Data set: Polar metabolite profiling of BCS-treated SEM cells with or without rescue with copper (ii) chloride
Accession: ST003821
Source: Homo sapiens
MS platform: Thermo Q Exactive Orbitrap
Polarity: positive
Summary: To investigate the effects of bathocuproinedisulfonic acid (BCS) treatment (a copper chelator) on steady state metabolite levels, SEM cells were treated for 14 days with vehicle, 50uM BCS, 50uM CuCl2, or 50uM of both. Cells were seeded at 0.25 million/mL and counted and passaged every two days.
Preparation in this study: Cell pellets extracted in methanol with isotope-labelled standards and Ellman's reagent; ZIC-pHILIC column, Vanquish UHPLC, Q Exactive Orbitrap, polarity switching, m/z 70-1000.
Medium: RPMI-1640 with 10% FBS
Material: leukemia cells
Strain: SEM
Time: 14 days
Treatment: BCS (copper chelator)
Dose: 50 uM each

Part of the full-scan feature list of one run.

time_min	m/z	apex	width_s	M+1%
3.41	119.060	9.2e4	25	-
3.41	368.089	9.0e4	32	-
3.41	235.169	8.6e4	30	-
3.41	165.091	7.9e4	36	-
3.43	255.050	7.9e5	34	13
3.43	162.076	6.1e5	25	-
3.43	225.039	4.6e5	22	-
3.43	128.071	3.3e5	80	-
3.43	484.900	2.3e5	34	-
3.43	502.243	2.3e5	53	-
3.43	900.854	2.0e5	18	-
3.43	383.216	2.0e5	50	-
3.43	139.087	1.8e5	19	-
3.43	193.159	1.6e5	98	-
3.43	97.652	1.5e5	10	-
3.43	254.084	1.5e5	106	-
3.43	173.092	1.3e5	35	-
3.43	267.084	1.3e5	140	-
3.43	112.087	1.3e5	76	-
3.43	113.017	1.2e5	9	-
3.43	326.105	1.1e5	115	-
3.43	913.844	1.0e5	19	-
3.43	447.051	9.5e4	9	-
3.43	123.117	8.3e4	25	-
3.46	910.845	7.6e5	23	43
3.46	532.014	5.9e5	25	20
3.46	894.846	5.4e5	19	-
3.46	153.066	3.8e5	22	-
3.46	144.065	3.2e5	38	-
3.46	245.065	2.3e5	29	-
3.46	131.027	2.3e5	9	-
3.46	187.096	1.9e5	22	-
3.46	315.070	1.6e5	34	-
3.46	449.336	1.3e5	110	-
3.46	226.119	7.5e4	10	-
3.48	207.074	4.4e5	15	-
3.48	474.008	3.8e5	28	26
3.48	421.334	2.4e5	180	-
3.48	176.038	2.2e5	23	-
3.48	185.083	2.0e5	9	-
3.48	600.059	1.9e5	23	-
3.48	172.054	1.5e5	25	-
3.48	286.098	1.3e5	96	-
3.48	239.175	1.3e5	12	-
3.48	481.941	1.2e5	42	-
3.48	475.987	1.1e5	20	-
3.48	97.101	1.1e5	18	-
3.48	189.123	9.5e4	31	-
3.48	706.532	9.3e4	18	-
3.48	114.055	7.8e4	28	-
3.51	721.502	3.3e5	117	40
3.51	347.144	2.7e5	19	-
3.51	186.089	2.5e5	15	-
3.51	283.078	2.4e5	158	-
3.51	377.165	2.1e5	107	-
3.51	187.108	1.8e5	23	-
3.51	506.256	1.7e5	107	-
3.51	223.071	1.5e5	32	-
3.51	188.092	1.5e5	73	-
3.51	518.256	1.5e5	93	-
3.51	269.065	1.5e5	37	-
3.51	121.076	1.4e5	25	-
3.51	233.174	1.2e5	121	-
3.51	601.053	1.1e5	13	-
3.51	80.049	1.1e5	99	-
3.51	627.925	9.3e4	20	-
3.51	190.097	9.0e4	19	-
3.51	161.107	8.6e4	23	-
3.51	163.148	8.0e4	10	-
3.51	155.027	7.8e4	7	-
3.53	529.015	3.3e5	13	-
3.53	219.097	3.0e5	16	-
3.53	895.848	2.7e5	21	-
3.53	896.843	2.6e5	19	-
3.53	139.050	2.2e5	25	-
3.53	169.061	1.5e5	38	-
3.53	276.195	1.4e5	88	-
3.53	121.040	1.4e5	18	-
3.53	205.064	1.0e5	16	-
3.53	157.043	9.1e4	9	-
3.53	191.143	7.4e4	19	-
3.56	152.071	8.2e5	16	-
3.56	599.056	5.4e5	25	-
3.56	905.889	4.4e5	23	49
3.56	97.652	1.8e5	10	-
3.56	120.068	1.7e5	15	-
3.56	211.140	1.3e5	41	-
3.56	212.091	1.2e5	18	-
3.56	229.118	1.2e5	50	-
3.56	193.061	1.1e5	26	-
3.58	446.002	4.7e5	20	-
3.58	134.060	2.7e5	13	-
3.58	536.166	2.0e5	175	-
3.58	97.102	1.6e5	13	-
3.58	459.992	1.4e5	54	-
3.58	330.008	1.2e5	31	-
3.58	524.958	1.1e5	23	-
3.58	314.146	9.6e4	22	-
3.58	126.066	9.2e4	18	-
3.58	214.099	8.7e4	12	-
